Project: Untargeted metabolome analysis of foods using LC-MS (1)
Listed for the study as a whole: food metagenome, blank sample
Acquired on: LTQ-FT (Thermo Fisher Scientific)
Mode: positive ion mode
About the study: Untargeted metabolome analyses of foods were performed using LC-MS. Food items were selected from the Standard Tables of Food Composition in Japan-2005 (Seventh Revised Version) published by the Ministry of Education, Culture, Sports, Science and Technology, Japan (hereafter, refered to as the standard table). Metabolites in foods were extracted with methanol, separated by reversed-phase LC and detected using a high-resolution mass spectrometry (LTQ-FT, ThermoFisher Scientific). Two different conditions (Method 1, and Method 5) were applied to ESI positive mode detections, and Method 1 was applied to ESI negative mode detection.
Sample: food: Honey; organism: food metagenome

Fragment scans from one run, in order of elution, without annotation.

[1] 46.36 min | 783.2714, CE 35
n;M/Z;Height
1;252.8320;4
2;257.2055;8
3;281.0496;4
4;299.0877;28
5;316.9567;4
6;329.1338;3
7;341.0947;2
8;359.0096;38
9;401.1851;15
10;419.0969;100
11;561.2272;4
12;581.3767;3
13;621.0897;35
14;663.3011;4
15;711.0237;4
16;723.0028;30
17;723.6745;4
18;725.2175;2
19;765.1047;27

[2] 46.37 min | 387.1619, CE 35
n;M/Z;Height
1;192.1158;3
2;225.1740;34
3;267.2321;4
4;297.2074;38
5;327.1891;100
6;328.1971;3
7;351.1208;4
8;369.3303;40
9;370.1971;3

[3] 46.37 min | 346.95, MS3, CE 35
n;M/Z;Height
1;146.5003;34
2;168.9204;16
3;185.0677;18
4;220.9804;20
5;231.0934;28
6;244.8568;79
7;254.1138;26
8;270.9747;24
9;273.1737;32
10;274.4314;27
11;310.9087;19
12;329.2862;100

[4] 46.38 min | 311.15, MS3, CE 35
n;M/Z;Height
1;94.9992;3
2;127.2471;4
3;148.7471;2
4;159.1727;3
5;184.9093;3
6;217.3723;18
7;251.2905;5
8;265.5801;2
9;275.4692;9
10;293.2590;100

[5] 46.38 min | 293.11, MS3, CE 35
n;M/Z;Height
1;109.0057;9
2;132.7646;2
3;135.0183;3
4;143.4450;2
5;147.0337;2
6;148.9998;3
7;152.9306;3
8;159.0231;3
9;162.9653;13
10;169.1371;3
11;175.1051;2
12;179.2341;3
13;183.1928;5
14;192.8198;2
15;201.0443;11
16;217.2012;9
17;219.2602;7
18;235.1770;3
19;237.2244;4
20;247.0966;62
21;248.1088;4
22;257.2195;9
23;265.1679;23
24;275.2040;100

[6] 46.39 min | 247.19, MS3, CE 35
n;M/Z;Height
1;78.6369;18
2;112.4548;53
3;118.9594;10
4;129.1102;56
5;130.8416;13
6;133.0348;22
7;145.3546;15
8;162.9194;100
9;183.3616;59
10;185.1110;76
11;187.0714;46
12;188.9537;29
13;200.8999;93
14;203.2721;9
15;219.2585;63
16;229.1760;81

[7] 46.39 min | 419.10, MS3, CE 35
n;M/Z;Height
1;198.3838;2
2;274.7816;3
3;299.2724;21
4;316.9866;23
5;329.0283;50
6;347.2767;10
7;359.0017;100
8;370.5492;7
9;383.1135;6
10;401.0500;28

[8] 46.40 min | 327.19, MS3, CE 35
n;M/Z;Height
1;225.1032;34
2;267.1600;100
3;309.1322;8

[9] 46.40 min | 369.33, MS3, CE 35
n;M/Z;Height
1;158.8452;7
2;225.1855;58
3;253.4968;12
4;287.3367;12
5;301.4067;100
6;323.2162;9
7;340.0757;38
8;351.2569;75

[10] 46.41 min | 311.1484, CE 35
n;M/Z;Height
1;109.0393;3
2;126.8282;2
3;139.0541;3
4;149.0919;5
5;162.9486;5
6;172.9766;3
7;185.1385;8
8;217.0664;2
9;219.1223;3
10;228.9574;3
11;247.1672;13
12;265.1129;6
13;275.0760;9
14;279.1055;6
15;293.1377;100

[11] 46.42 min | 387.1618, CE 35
n;M/Z;Height
1;192.0443;9
2;225.1169;40
3;267.2231;5
4;297.2744;39
5;327.1621;100
6;328.3210;11
7;369.2603;71
8;370.2966;5

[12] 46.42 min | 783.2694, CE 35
n;M/Z;Height
1;253.0395;2
2;254.9500;2
3;271.2286;5
4;281.2955;4
5;299.0206;36
6;316.8031;2
7;329.2197;9
8;359.1160;30
9;401.3183;8
10;417.6950;2
11;419.1377;100
12;458.6516;3
13;580.7678;3
14;603.2643;4
15;616.1769;4
16;619.6011;2
17;621.0146;25
18;638.8182;3
19;645.8283;3
20;662.9047;8
21;718.7418;3
22;722.9974;28
23;724.1871;3
24;738.0381;6
25;764.1572;3
26;765.1223;14

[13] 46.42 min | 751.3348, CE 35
n;M/Z;Height
1;219.2679;2
2;256.9817;6
3;267.1091;13
4;275.0974;4
5;299.2144;16
6;365.3991;17
7;387.2959;100
8;389.1205;5
9;401.4119;18
10;402.9849;3
11;418.0827;6
12;418.7410;15
13;419.3967;7
14;459.2537;9
15;460.2156;7
16;521.2793;5
17;536.4745;9
18;571.4538;9
19;585.6890;25
20;589.3665;89
21;625.3727;5
22;631.8104;6
23;660.9884;10
24;671.5405;6
25;691.4506;7
26;696.9958;8
27;699.3887;16
28;707.4734;4
29;715.1595;4
30;733.2411;38

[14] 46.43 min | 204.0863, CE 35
n;M/Z;Height
1;95.9614;16
2;96.8551;3
3;113.9148;62
4;125.9541;36
5;126.9303;3
6;137.9967;32
7;143.9446;16
8;149.9549;11
9;156.0504;19
10;167.9645;100
11;186.0673;33
12;187.0421;2

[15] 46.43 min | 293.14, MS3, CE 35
n;M/Z;Height
1;109.1487;2
2;123.0548;4
3;155.1314;7
4;162.9247;14
5;183.1247;3
6;201.3880;5
7;219.3724;8
8;229.1639;8
9;235.3218;5
10;237.1350;20
11;247.0118;87
12;249.2094;16
13;257.2067;22
14;265.0839;17
15;269.1898;2
16;275.1776;100

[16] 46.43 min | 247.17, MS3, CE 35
n;M/Z;Height
1;94.9771;16
2;119.1504;17
3;125.0814;7
4;129.0656;16
5;147.1970;9
6;155.0784;19
7;157.3236;18
8;158.7693;27
9;163.1748;26
10;165.1726;23
11;171.1410;34
12;173.3785;6
13;183.1598;8
14;189.2924;13
15;204.8362;20
16;210.7653;18
17;219.4133;20
18;228.8652;100

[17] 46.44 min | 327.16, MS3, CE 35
n;M/Z;Height
1;225.0185;69
2;267.1811;100
3;308.9497;9

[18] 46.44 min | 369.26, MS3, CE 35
n;M/Z;Height
1;122.7250;10
2;136.7953;9
3;150.0053;2
4;184.9805;3
5;213.2330;3
6;217.1374;10
7;222.4094;17
8;225.1367;72
9;253.4085;7
10;267.0486;4
11;281.0474;4
12;289.2810;10
13;294.4247;6
14;311.2226;7
15;320.5179;5
16;339.1714;11
17;342.4557;6
18;351.2084;100

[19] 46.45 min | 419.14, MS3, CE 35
n;M/Z;Height
1;180.1386;5
2;257.1536;10
3;274.8334;5
4;313.0820;11
5;317.1588;3
6;329.2194;100
7;346.6553;11
8;359.0553;32
9;383.0885;9
10;391.2453;12
11;401.1850;14

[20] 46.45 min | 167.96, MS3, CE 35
n;M/Z;Height
1;70.9087;11
2;108.0385;3
3;109.9947;100
4;122.1570;14
5;125.8705;47
6;126.9943;11
7;137.9313;16
8;140.2641;6
9;150.0040;71

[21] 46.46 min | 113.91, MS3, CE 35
n;M/Z;Height
1;95.9927;100

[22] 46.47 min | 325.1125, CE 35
n;M/Z;Height
1;126.8979;11
2;144.9910;12
3;229.0846;4
4;235.1160;7
5;258.7958;26
6;268.1201;94
7;269.2067;90
8;269.9433;2
9;271.1940;17
10;288.2253;20
11;288.8757;100
12;307.0964;48
13;308.0873;3

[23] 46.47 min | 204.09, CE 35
n;M/Z;Height
1;83.9555;2
2;95.9330;17
3;109.9994;2
4;113.8966;68
5;125.9261;28
6;126.9500;4
7;137.8877;28
8;143.9794;13
9;144.9252;4
10;149.9754;4
11;156.0588;20
12;167.8886;100
13;186.0370;46

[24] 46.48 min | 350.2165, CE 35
n;M/Z;Height
1;112.8843;3
2;131.8578;3
3;135.0932;4
4;138.9108;4
5;152.9381;15
6;155.1375;2
7;163.0698;4
8;164.0195;2
9;170.0117;13
10;170.8983;41
11;182.1895;2
12;186.9826;3
13;196.1743;3
14;207.1721;2
15;218.2612;5
16;223.9894;3
17;236.0948;9
18;242.1915;8
19;250.1930;7
20;251.1562;7
21;270.8019;3
22;272.2062;6
23;275.2941;7
24;275.9586;5
25;283.1647;7
26;285.8237;10
27;295.1622;3
28;303.2232;4
29;304.3156;5
30;313.3112;11
31;314.2044;10
32;314.9265;25
33;322.2122;12
34;332.0628;54
35;332.7873;100
36;341.7647;4

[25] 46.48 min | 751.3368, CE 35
n;M/Z;Height
1;237.2012;40
2;246.2117;21
3;254.2815;9
4;299.1216;75
5;387.0529;50
6;387.7781;13
7;401.0193;47
8;402.7630;11
9;419.1530;100
10;459.4202;35
11;497.3926;15
12;529.4026;8
13;566.2089;14
14;588.8517;9
15;597.7387;6
16;608.4527;13
17;631.3990;35
18;660.9039;10
19;661.5073;11
20;678.2218;5
21;681.2589;15
22;691.5844;12
23;697.3600;18
24;709.9798;28
25;715.2238;13
26;732.9080;49

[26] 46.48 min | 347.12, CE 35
n;M/Z;Height
1;108.9720;3
2;126.8840;2
3;185.0470;57
4;203.0114;44
5;215.1913;2
6;229.1576;14
7;241.1830;5
8;244.9760;3
9;247.1440;5
10;252.1620;2
11;256.1787;25
12;257.1441;5
13;259.2120;7
14;265.1028;4
15;268.9662;7
16;270.0673;38
17;274.0714;35
18;275.1241;3
19;280.8085;6
20;283.2184;4
21;285.1015;4
22;293.2090;41
23;301.0712;7
24;310.9958;35
25;312.1292;8
26;317.7472;4
27;329.1545;100
28;330.1414;42

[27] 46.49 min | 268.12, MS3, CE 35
n;M/Z;Height
1;212.1011;100
2;252.2179;4

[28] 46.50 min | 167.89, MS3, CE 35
n;M/Z;Height
1;67.7950;5
2;97.8942;9
3;109.8799;100
4;111.8845;11
5;123.9615;6
6;126.0328;67
7;127.0062;12
8;137.4133;4
9;138.1241;4
10;140.2311;6
11;149.9726;71

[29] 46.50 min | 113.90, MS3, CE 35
n;M/Z;Height
1;95.8952;100

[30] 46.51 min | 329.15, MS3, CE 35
n;M/Z;Height
1;126.5522;3
2;185.1176;62
3;196.1579;13
4;203.0607;3
5;210.0823;6
6;211.0613;3
7;227.1946;2
8;228.9293;5
9;252.3115;8
10;254.2133;4
11;256.1501;35
12;256.7935;5
13;257.4504;3
14;263.1178;21
15;265.0052;33
16;267.8441;6
17;269.9115;21
18;273.1493;2
19;283.2917;65
20;285.2926;8
21;293.1071;27
22;301.0558;20
23;311.1328;100
24;312.1784;12

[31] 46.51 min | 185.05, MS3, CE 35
n;M/Z;Height
1;80.8521;8
2;85.2478;6
3;111.0196;11
4;120.9470;28
5;138.9686;100
6;149.0010;48
7;156.9725;17
8;166.9639;8

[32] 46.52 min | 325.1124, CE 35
n;M/Z;Height
1;126.9942;5
2;144.9655;3
3;162.8133;9
4;216.8349;3
5;222.9520;3
6;243.0194;3
7;247.0236;2
8;253.1390;5
9;258.1714;5
10;259.0378;7
11;268.1891;76
12;269.2605;42
13;271.0208;20
14;288.8256;100
15;307.1758;12

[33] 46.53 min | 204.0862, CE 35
n;M/Z;Height
1;95.9077;20
2;96.8739;3
3;109.9682;2
4;113.8652;62
5;126.0074;20
6;126.9778;2
7;137.9136;24
8;143.9285;11
9;150.0926;8
10;156.0385;22
11;162.0594;5
12;167.9288;100
13;185.9928;35

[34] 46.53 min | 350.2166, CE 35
n;M/Z;Height
1;144.8402;10
2;165.9796;8
3;167.2125;4
4;173.1479;3
5;189.1341;3
6;204.0082;9
7;209.0840;7
8;241.2400;10
9;250.1080;5
10;252.1494;4
11;261.1766;20
12;283.0516;18
13;288.1023;8
14;297.0627;4
15;300.8868;23
16;304.2611;12
17;314.3583;18
18;318.0828;6
19;332.1859;100
20;332.8795;70
21;333.6864;2

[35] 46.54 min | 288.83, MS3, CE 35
n;M/Z;Height
1;229.0836;23
2;270.9483;100

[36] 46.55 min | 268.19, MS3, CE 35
n;M/Z;Height
1;119.9715;3
2;212.0934;100
3;212.9782;2

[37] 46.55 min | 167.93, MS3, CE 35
n;M/Z;Height
1;98.0907;4
2;109.9515;100
3;122.0434;16
4;125.9363;70
5;127.0845;4
6;137.8663;32
7;140.1174;4
8;149.9439;56

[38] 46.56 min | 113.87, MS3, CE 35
n;M/Z;Height
1;95.9485;100

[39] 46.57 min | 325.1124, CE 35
n;M/Z;Height
1;144.8567;4
2;162.8952;10
3;192.8428;3
4;212.1884;2
5;216.7752;3
6;240.9675;2
7;243.1211;3
8;247.0678;5
9;253.0636;13
10;258.9138;11
11;268.1588;88
12;269.1515;49
13;271.0651;16
14;279.0827;4
15;288.8460;100
16;307.0997;23

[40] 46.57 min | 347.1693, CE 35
n;M/Z;Height
1;127.0512;26
2;185.0394;83
3;202.9820;77
4;229.1429;13
5;251.2722;2
6;256.1392;13
7;265.2963;2
8;269.2532;2
9;270.2892;15
10;274.1187;29
11;275.1822;5
12;280.7676;5
13;285.1555;2
14;293.0849;71
15;301.1906;6
16;311.0489;63
17;329.1464;100
18;330.2050;25
